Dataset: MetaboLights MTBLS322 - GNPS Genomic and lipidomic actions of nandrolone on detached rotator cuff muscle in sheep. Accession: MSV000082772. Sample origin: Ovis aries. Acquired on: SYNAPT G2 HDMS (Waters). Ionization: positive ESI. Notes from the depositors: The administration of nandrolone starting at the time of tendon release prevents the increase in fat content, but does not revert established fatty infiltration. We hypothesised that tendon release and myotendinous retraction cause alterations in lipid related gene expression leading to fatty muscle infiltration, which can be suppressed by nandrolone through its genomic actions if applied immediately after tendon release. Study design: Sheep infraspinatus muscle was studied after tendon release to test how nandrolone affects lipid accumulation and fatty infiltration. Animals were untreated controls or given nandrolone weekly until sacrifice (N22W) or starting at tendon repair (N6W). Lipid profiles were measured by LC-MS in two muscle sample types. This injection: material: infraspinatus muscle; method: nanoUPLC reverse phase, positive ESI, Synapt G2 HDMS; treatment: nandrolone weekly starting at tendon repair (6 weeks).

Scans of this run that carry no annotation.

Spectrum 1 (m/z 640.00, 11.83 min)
Product m/z norm. int.
81.071      23
83.086      8
86.097      8
91.055      19
93.071      9
95.086      19
109.102     9
119.086     8
149.024     52
184.074     100
355.070     9
577.519     10
603.536     11
627.535     14

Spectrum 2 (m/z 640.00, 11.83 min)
Product m/z norm. int.
81.071      17
83.086      6
86.097      6
91.055      14
95.086      15
109.102     6
119.086     7
149.024     100
150.027     9
184.074     81
341.306     7
603.536     7
627.536     14
628.539     7

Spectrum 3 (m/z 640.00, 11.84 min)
Product m/z norm. int.
81.071      10
91.055      8
95.086      7
101.060     5
111.045     4
119.086     4
121.029     4
149.024     100
150.027     9
167.034     4
184.074     39
341.306     5
627.536     9
628.539     5

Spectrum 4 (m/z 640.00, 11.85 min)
Product m/z norm. int.
81.071      9
85.102      4
86.097      4
91.055      8
95.086      8
101.060     13
111.045     9
119.086     5
129.055     5
149.024     100
150.027     8
184.074     44
341.306     4
627.534     6

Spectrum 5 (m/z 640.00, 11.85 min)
Product m/z norm. int.
81.071      14
85.102      7
86.097      6
91.055      13
95.086      13
101.060     17
111.045     13
119.086     6
129.055     7
136.973     6
149.024     100
150.027     8
184.074     68
627.538     7

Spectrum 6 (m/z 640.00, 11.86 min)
Product m/z norm. int.
81.071      17
83.086      7
85.102      9
86.097      8
91.055      13
95.086      14
101.060     17
109.102     8
111.045     11
119.086     7
129.055     6
136.973     7
149.024     64
184.074     100

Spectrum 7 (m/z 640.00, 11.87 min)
Product m/z norm. int.
81.071      23
83.086      10
85.102      11
86.097      9
91.055      18
95.086      19
97.102      8
101.060     10
111.045     8
117.091     8
149.023     36
184.074     100
355.072     8
605.553     10

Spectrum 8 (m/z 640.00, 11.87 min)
Product m/z norm. int.
81.071      16
83.086      9
85.102      7
86.097      8
91.055      10
95.086      16
97.102      8
109.102     7
149.023     16
184.074     100
299.061     7
355.070     21
371.101     6
605.550     13

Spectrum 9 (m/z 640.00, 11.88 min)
Product m/z norm. int.
81.071      24
83.086      18
85.102      9
86.097      11
91.055      10
93.071      9
95.086      22
97.102      11
109.102     9
149.024     12
184.074     100
355.071     23
356.072     8
605.552     9

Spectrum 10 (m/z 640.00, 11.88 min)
Product m/z norm. int.
81.071      28
83.086      19
85.102      7
86.097      10
91.055      8
93.071      10
95.086      24
97.102      13
107.086     6
109.102     9
149.024     7
184.074     100
355.070     16
605.552     7

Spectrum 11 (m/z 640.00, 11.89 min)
Product m/z norm. int.
81.071      30
83.086      21
85.102      7
86.097      11
91.055      8
93.071      10
95.086      24
97.102      13
107.086     6
109.102     9
149.024     6
184.074     100
185.077     5
355.070     7

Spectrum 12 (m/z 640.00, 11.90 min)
Product m/z norm. int.
81.071      22
83.086      17
85.102      5
86.097      11
91.055      10
93.071      9
95.086      18
97.102      10
107.086     6
109.102     6
149.024     5
184.074     100
185.077     5
605.552     5
